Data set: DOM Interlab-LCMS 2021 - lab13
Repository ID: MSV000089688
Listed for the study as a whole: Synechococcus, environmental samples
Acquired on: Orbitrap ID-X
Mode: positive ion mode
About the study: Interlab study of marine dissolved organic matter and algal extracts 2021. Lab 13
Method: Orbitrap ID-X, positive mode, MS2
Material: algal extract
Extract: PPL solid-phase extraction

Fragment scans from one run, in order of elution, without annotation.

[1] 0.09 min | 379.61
71.16 (6); 105.14 (6); 173.54 (12); 232.31 (86); 233.31 (10); 250.33 (100); 251.34 (18); 254.13 (5); 277.17 (7); 379.58 (11)

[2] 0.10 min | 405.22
173.54 (22); 292.09 (23); 309.11 (32); 310.12 (55); 319.11 (32); 327.14 (20); 337.14 (100); 338.14 (17); 355.17 (14); 382.18 (69)

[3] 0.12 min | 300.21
164.05 (30); 173.54 (8); 174.04 (19); 182.08 (17); 192.07 (63); 210.10 (10); 227.12 (14); 254.13 (100); 255.14 (24); 277.17 (47)

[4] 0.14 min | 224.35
57.00 (6); 73.01 (10); 93.16 (8); 114.08 (100); 132.11 (47); 142.10 (36); 155.14 (6); 156.13 (7); 160.13 (54); 224.35 (10)

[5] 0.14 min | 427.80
71.16 (76); 83.13 (8); 85.19 (65); 99.22 (9); 101.16 (50); 111.15 (79); 129.18 (100); 147.21 (69); 173.54 (30); 269.48 (42)

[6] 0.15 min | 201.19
73.01 (5); 114.08 (8); 116.09 (17); 132.11 (100); 134.12 (8); 150.13 (54); 156.13 (7); 160.13 (20); 173.17 (7); 178.16 (23)

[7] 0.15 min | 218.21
55.99 (14); 97.06 (16); 105.09 (5); 115.09 (57); 129.08 (4); 133.11 (11); 136.08 (9); 149.12 (5); 177.15 (100); 195.18 (9)

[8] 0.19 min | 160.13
57.00 (14); 60.10 (9); 71.03 (4); 73.01 (26); 91.04 (15); 114.08 (30); 116.09 (11); 132.11 (100); 134.12 (5); 150.13 (51)

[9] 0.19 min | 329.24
191.06 (12); 209.09 (61); 219.08 (5); 227.12 (20); 237.11 (32); 247.11 (24); 255.14 (8); 265.14 (100); 266.14 (5); 283.16 (15)

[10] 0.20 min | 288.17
181.07 (4); 209.09 (18); 227.12 (100); 237.11 (6); 250.16 (6); 255.14 (24); 265.14 (10); 283.16 (31)

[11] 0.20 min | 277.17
146.02 (22); 164.05 (84); 174.04 (69); 182.08 (8); 192.07 (100); 215.11 (8); 224.09 (9); 236.10 (69); 254.13 (100); 277.17 (26)

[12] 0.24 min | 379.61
71.16 (6); 105.14 (5); 204.28 (4); 232.31 (82); 233.31 (13); 250.33 (100); 251.34 (17)

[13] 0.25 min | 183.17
57.00 (14); 73.01 (20); 91.04 (11); 114.08 (100); 119.09 (13); 132.11 (53); 142.10 (12); 142.12 (5); 155.14 (7); 160.13 (18)

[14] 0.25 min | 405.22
173.54 (11); 292.09 (54); 309.11 (38); 310.12 (11); 319.11 (100); 320.12 (22); 337.14 (46); 364.15 (64); 365.15 (11); 382.18 (16)

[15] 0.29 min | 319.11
199.05 (13); 227.12 (11); 245.10 (45); 247.05 (23); 255.10 (11); 255.14 (12); 268.16 (36); 273.13 (100); 296.16 (13); 296.18 (22)

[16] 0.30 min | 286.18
173.54 (14); 189.06 (10); 207.09 (100); 208.09 (18); 225.12 (47); 227.18 (13); 235.12 (28); 245.11 (14); 245.13 (9); 263.14 (38)

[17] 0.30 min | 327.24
99.08 (22); 173.54 (10); 207.09 (16); 225.12 (75); 226.12 (26); 253.14 (36); 263.14 (32); 281.17 (100); 282.17 (29); 327.40 (38)

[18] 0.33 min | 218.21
55.99 (21); 105.09 (13); 115.09 (100); 133.11 (18); 136.08 (12); 167.15 (14); 177.15 (96); 195.18 (84); 208.22 (10); 218.21 (9)

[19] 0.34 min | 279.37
57.13 (2); 149.17 (20); 166.05 (1); 173.54 (3); 201.25 (10); 219.27 (29); 238.11 (2); 256.13 (2); 279.37 (100); 279.51 (2)

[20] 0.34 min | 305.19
164.05 (18); 174.04 (12); 182.08 (12); 192.07 (38); 227.12 (16); 254.13 (100); 259.14 (9); 277.17 (25); 282.15 (12); 283.16 (10)

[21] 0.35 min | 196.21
73.01 (35); 91.04 (22); 114.08 (100); 132.11 (22)

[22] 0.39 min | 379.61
71.16 (7); 105.14 (6); 173.54 (5); 232.31 (76); 233.31 (12); 250.33 (100); 251.34 (16)

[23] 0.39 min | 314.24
91.14 (9); 173.54 (34); 188.07 (9); 206.10 (12); 227.18 (15); 250.16 (10); 268.16 (100); 279.51 (13); 291.20 (68); 297.54 (11)

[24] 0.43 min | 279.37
57.13 (2); 149.17 (14); 173.55 (2); 201.25 (2); 219.27 (39); 220.28 (2); 256.14 (2); 279.37 (100)

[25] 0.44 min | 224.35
57.00 (9); 73.01 (6); 93.16 (6); 98.07 (9); 114.08 (100); 132.11 (16); 142.10 (51); 160.13 (21); 224.35 (10)

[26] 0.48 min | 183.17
57.00 (15); 73.01 (21); 91.04 (10); 114.08 (100); 119.09 (15); 132.11 (57); 142.10 (12); 142.12 (4); 155.14 (7); 160.13 (17)

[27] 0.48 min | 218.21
55.99 (14); 97.06 (17); 105.09 (7); 115.09 (57); 133.11 (13); 136.08 (11); 149.12 (6); 167.15 (5); 177.15 (100); 195.18 (9)

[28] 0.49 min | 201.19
73.01 (6); 114.08 (7); 116.09 (17); 132.11 (100); 134.12 (9); 150.13 (58); 160.13 (19); 173.17 (11); 178.16 (23)

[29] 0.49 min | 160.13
57.00 (18); 60.10 (8); 71.03 (4); 73.01 (17); 91.04 (10); 114.08 (28); 116.09 (24); 132.11 (100); 150.13 (23)

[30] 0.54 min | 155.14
73.01 (100); 91.04 (84); 109.07 (17); 114.08 (96); 132.11 (60); 150.13 (5); 155.14 (8); 155.31 (5)
